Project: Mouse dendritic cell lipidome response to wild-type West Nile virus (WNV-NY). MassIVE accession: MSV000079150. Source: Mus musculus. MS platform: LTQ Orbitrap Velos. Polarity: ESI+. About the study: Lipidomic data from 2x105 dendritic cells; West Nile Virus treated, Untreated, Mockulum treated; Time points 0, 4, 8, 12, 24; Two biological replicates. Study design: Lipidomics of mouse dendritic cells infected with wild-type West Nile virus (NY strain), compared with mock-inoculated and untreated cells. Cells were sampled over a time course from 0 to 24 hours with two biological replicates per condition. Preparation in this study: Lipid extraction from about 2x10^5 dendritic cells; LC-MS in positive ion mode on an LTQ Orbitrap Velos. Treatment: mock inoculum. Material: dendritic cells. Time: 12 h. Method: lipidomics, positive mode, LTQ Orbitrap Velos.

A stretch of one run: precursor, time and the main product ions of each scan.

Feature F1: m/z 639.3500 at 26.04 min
{"peakList": {"230.965": 5, "287.060": 4, "433.068": 5, "527.338": 4, "565.288": 5, "582.276": 17, "583.266": 100, "584.232": 8, "621.671": 7, "622.391": 18}}

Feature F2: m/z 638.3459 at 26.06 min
{"peakList": {"337.027": 3, "393.090": 9, "394.094": 7, "525.186": 7, "526.188": 24, "581.247": 13, "582.251": 100}}

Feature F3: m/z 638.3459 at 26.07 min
{"peakList": {"526.294": 5, "581.299": 15, "582.292": 100, "583.235": 7, "621.297": 20}}

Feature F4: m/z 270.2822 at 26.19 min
{"peakList": {"158.110": 100, "158.834": 4, "186.207": 3, "213.162": 5, "214.260": 6, "224.164": 4, "234.275": 7, "238.267": 19, "252.229": 26, "253.192": 9}}

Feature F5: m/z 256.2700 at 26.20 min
{"peakList": {"163.188": 6, "181.137": 7, "182.205": 8, "184.235": 16, "200.192": 6, "201.196": 97, "202.193": 100, "220.233": 8, "238.263": 29, "239.295": 16}}

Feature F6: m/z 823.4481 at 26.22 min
{"peakList": {"219.138": 20, "549.477": 3, "551.634": 4, "552.574": 3, "582.116": 11, "638.159": 57, "694.281": 100, "750.261": 3}}

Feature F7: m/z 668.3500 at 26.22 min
{"peakList": {"165.093": 45, "166.096": 19, "235.172": 16, "236.176": 10, "378.098": 11, "510.196": 16, "511.195": 29, "567.259": 14, "612.261": 13, "623.323": 100}}

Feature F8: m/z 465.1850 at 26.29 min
{"peakList": {"213.025": 25, "258.984": 100, "409.106": 31}}

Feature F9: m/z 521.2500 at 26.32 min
{"peakList": {"184.075": 2, "195.044": 46, "271.149": 8, "465.185": 80, "521.248": 100}}

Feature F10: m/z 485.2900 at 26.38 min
{"peakList": {"133.083": 100, "147.024": 9, "169.024": 17, "187.050": 7, "279.232": 5, "303.240": 5, "333.182": 17, "335.152": 9, "351.194": 38, "467.431": 10}}

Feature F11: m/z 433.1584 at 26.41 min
{"peakList": {"215.066": 12, "222.983": 7, "244.946": 9, "271.181": 10, "279.038": 36, "320.981": 31, "335.139": 82, "377.045": 100, "416.414": 4}}

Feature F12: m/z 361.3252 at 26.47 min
{"peakList": {"151.013": 7, "261.212": 7, "268.323": 16, "287.294": 7, "304.927": 16, "315.333": 14, "325.228": 8, "343.375": 66, "344.342": 11, "345.316": 100}}

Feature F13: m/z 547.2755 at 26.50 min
{"peakList": {"412.395": 8, "435.360": 11, "471.426": 13, "474.440": 13, "490.085": 8, "491.192": 100, "519.363": 8, "529.652": 43, "530.466": 36, "537.954": 11}}

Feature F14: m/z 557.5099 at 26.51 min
{"peakList": {"199.250": 6, "243.240": 9, "261.271": 11, "278.274": 72, "494.248": 6, "501.143": 24, "522.611": 18, "523.499": 15, "539.401": 14, "540.581": 100}}

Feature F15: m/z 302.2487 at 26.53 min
{"peakList": {"133.115": 11, "147.184": 13, "185.125": 13, "224.220": 12, "241.167": 14, "257.225": 22, "266.231": 16, "270.230": 22, "284.254": 100, "285.312": 54}}

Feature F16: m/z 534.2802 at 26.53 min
{"peakList": {"271.208": 7, "279.117": 14, "321.031": 6, "335.180": 23, "377.095": 31, "433.158": 100}}

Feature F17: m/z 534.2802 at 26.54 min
{"peakList": {"433.169": 100, "478.191": 44, "488.363": 5, "489.227": 14}}

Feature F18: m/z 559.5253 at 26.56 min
{"peakList": {"245.252": 12, "263.289": 14, "280.255": 100, "503.223": 6}}

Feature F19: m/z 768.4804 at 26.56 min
{"peakList": {"432.313": 46, "433.210": 20, "488.410": 87, "489.391": 81, "495.465": 17, "627.511": 100, "639.448": 47, "712.304": 29, "737.886": 13, "751.453": 37}}

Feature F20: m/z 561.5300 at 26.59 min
{"peakList": {"245.208": 4, "263.291": 10, "264.305": 11, "265.173": 6, "280.231": 51, "281.243": 100, "282.213": 46, "505.267": 10, "543.226": 12, "544.410": 18}}

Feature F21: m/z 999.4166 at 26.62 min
{"peakList": {"455.128": 95, "510.520": 5, "511.181": 67, "887.248": 19, "943.266": 100}}

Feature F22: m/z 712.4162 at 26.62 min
{"peakList": {"245.205": 8, "263.221": 9, "280.243": 40, "377.195": 3, "433.152": 100, "694.413": 4, "695.416": 66}}

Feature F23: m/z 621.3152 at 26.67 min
{"peakList": {"215.128": 5, "241.161": 7, "271.208": 12, "279.084": 5, "335.141": 16, "433.162": 38, "453.127": 5, "509.206": 44, "565.255": 100, "621.309": 85}}

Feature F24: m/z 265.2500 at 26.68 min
{"peakList": {"96.135": 8, "124.082": 7, "136.133": 9, "138.181": 8, "151.148": 9, "166.116": 8, "176.192": 7, "245.223": 15, "246.250": 16, "247.215": 100}}

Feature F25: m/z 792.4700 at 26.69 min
{"peakList": {"302.221": 86, "303.189": 100, "304.231": 47, "456.201": 8, "511.228": 15, "512.244": 47, "513.241": 46, "521.485": 20, "651.542": 90, "774.179": 11}}

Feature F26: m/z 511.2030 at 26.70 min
{"peakList": {"184.075": 6, "455.140": 100, "511.203": 25}}

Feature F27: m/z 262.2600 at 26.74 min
{"peakList": {"109.118": 18, "113.063": 5, "123.140": 5, "137.026": 12, "149.188": 9, "163.125": 16, "165.211": 11, "175.136": 12, "189.231": 6, "245.203": 100}}

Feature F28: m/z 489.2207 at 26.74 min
{"peakList": {"117.011": 3, "147.022": 6, "165.032": 2, "321.031": 25, "347.082": 2, "377.095": 53, "433.158": 41, "489.221": 100}}

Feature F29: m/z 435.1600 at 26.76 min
{"peakList": {"244.883": 17, "279.058": 15, "280.066": 32, "281.056": 15, "321.011": 20, "322.005": 31, "323.007": 20, "377.079": 26, "378.082": 100, "379.079": 72}}

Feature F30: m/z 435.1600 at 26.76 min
{"peakList": {"244.990": 15, "280.086": 30, "281.112": 16, "321.048": 18, "322.055": 34, "323.037": 23, "377.145": 24, "378.124": 100, "379.123": 70, "435.165": 33}}

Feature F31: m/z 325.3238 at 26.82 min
{"peakList": {"151.104": 10, "197.158": 8, "217.240": 14, "235.172": 28, "253.165": 100, "269.217": 12, "271.290": 8, "289.361": 12, "293.284": 7, "307.200": 83}}

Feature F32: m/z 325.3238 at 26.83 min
{"peakList": {"95.128": 5, "179.204": 5, "195.114": 6, "235.245": 27, "238.876": 7, "253.203": 100, "269.128": 9, "271.314": 8, "279.281": 6, "307.332": 96}}

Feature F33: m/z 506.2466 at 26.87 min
{"peakList": {"365.434": 5, "367.306": 7, "433.248": 4, "488.552": 12, "489.288": 100}}

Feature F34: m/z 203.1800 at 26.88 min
{"peakList": {"105.088": 8, "107.084": 10, "109.100": 5, "119.103": 56, "121.121": 28, "133.070": 96, "135.175": 5, "147.111": 100, "161.114": 53, "175.150": 24}}

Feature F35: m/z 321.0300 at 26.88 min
{"peakList": {"83.030": 9, "146.928": 100, "159.063": 5, "164.974": 12, "175.005": 18, "222.992": 50, "239.025": 10, "241.023": 57, "255.004": 13, "303.046": 6}}

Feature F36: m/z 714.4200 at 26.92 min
{"peakList": {"263.276": 30, "264.272": 31, "280.246": 91, "281.217": 96, "282.250": 47, "378.106": 30, "433.175": 63, "434.149": 100, "435.171": 99, "697.562": 24}}

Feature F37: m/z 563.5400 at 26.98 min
{"peakList": {"265.298": 26, "281.285": 59, "282.314": 49, "283.299": 45, "284.220": 28, "507.155": 100, "508.256": 28, "527.368": 65, "545.443": 65, "546.593": 47}}

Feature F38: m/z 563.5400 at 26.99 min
{"peakList": {"281.283": 42, "282.217": 55, "283.256": 35, "334.050": 24, "434.218": 16, "507.125": 93, "527.329": 100, "535.318": 27, "545.392": 50, "546.407": 21}}

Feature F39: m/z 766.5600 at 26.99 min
{"peakList": {"184.075": 10, "319.111": 5, "375.175": 100, "431.238": 100, "487.300": 29, "625.523": 10}}

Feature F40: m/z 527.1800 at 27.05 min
{"peakList": {"387.153": 3, "454.415": 3, "470.252": 9, "471.115": 100, "508.326": 5, "509.326": 21, "510.319": 13}}

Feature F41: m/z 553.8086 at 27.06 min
{"peakList": {"337.371": 18, "367.246": 10, "409.260": 10, "414.254": 100, "481.534": 14, "497.067": 9, "517.389": 8, "518.443": 9, "535.513": 48, "536.463": 33}}

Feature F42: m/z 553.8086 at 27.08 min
{"peakList": {"336.364": 9, "409.366": 9, "414.182": 100, "440.174": 8, "481.431": 16, "497.182": 8, "509.439": 11, "535.441": 35, "536.424": 18, "537.310": 13}}

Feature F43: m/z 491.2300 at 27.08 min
{"peakList": {"128.887": 1, "153.956": 1, "198.033": 1, "256.149": 1, "323.041": 1, "378.097": 2, "379.101": 5, "434.162": 5, "435.164": 20, "491.227": 100}}

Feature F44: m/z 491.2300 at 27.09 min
{"peakList": {"377.091": 7, "378.096": 24, "379.073": 42, "433.159": 4, "434.171": 31, "435.173": 100, "473.359": 4}}

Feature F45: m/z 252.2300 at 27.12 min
{"peakList": {"110.077": 18, "150.088": 28, "179.076": 14, "196.143": 26, "217.263": 43, "222.160": 16, "233.191": 25, "234.187": 100, "235.163": 59, "235.896": 43}}

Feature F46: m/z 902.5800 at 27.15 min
{"peakList": {"603.597": 100, "622.249": 20, "623.344": 22, "651.142": 18, "717.551": 24, "762.776": 22, "849.801": 19, "872.209": 15, "884.373": 47, "885.693": 39}}

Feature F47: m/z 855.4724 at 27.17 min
{"peakList": {"614.146": 13, "670.200": 69, "725.047": 5, "726.273": 100}}

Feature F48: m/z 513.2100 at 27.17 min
{"peakList": {"177.152": 4, "357.747": 4, "408.320": 3, "430.004": 3, "451.726": 4, "456.144": 19, "457.146": 100, "472.882": 3, "513.208": 24}}

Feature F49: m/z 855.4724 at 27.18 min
{"peakList": {"614.141": 12, "670.212": 62, "671.026": 3, "726.232": 100, "727.074": 4}}

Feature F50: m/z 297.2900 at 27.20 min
{"peakList": {"109.060": 8, "123.098": 8, "151.164": 7, "165.205": 8, "252.290": 7, "261.268": 39, "265.185": 7, "279.212": 100, "280.218": 73, "281.113": 14}}

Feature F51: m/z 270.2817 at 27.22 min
{"peakList": {"158.100": 100, "238.215": 11}}

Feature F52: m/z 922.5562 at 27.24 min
{"peakList": {"271.231": 37, "493.523": 34, "611.841": 38, "643.409": 76, "670.250": 34, "779.859": 33, "814.630": 41, "886.857": 50, "904.571": 100, "905.250": 39}}

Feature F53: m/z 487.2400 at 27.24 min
{"peakList": {"217.101": 34, "235.112": 100, "281.073": 75, "375.176": 4, "431.179": 4, "487.243": 61}}

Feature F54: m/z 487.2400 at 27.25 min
{"peakList": {"217.092": 5, "235.099": 57, "281.031": 100, "431.227": 19}}

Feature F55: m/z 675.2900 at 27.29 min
{"peakList": {"200.991": 6, "333.086": 14, "389.150": 21, "507.097": 20, "562.165": 9, "563.160": 100, "618.229": 5, "619.224": 87, "675.287": 22}}

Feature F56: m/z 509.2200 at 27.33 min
{"peakList": {"222.985": 11, "279.089": 8, "397.042": 5, "453.075": 100, "491.427": 5}}

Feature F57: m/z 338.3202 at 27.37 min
{"peakList": {"212.164": 21, "226.172": 26, "240.081": 20, "254.155": 12, "268.282": 13, "282.172": 15, "283.259": 11, "320.268": 100, "321.313": 87, "338.316": 16}}

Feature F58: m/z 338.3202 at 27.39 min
{"peakList": {"170.077": 20, "212.113": 19, "226.107": 17, "227.193": 13, "240.082": 13, "267.226": 17, "302.325": 14, "303.334": 23, "320.366": 99, "321.259": 100}}

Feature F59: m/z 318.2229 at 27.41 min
{"peakList": {"199.201": 9, "203.204": 15, "205.237": 11, "215.187": 7, "263.177": 12, "273.277": 19, "283.228": 42, "300.335": 36, "301.316": 100, "318.221": 54}}

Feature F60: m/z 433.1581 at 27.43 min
{"peakList": {"215.074": 3, "244.965": 6, "279.014": 9, "320.985": 14, "335.217": 15, "377.064": 100}}
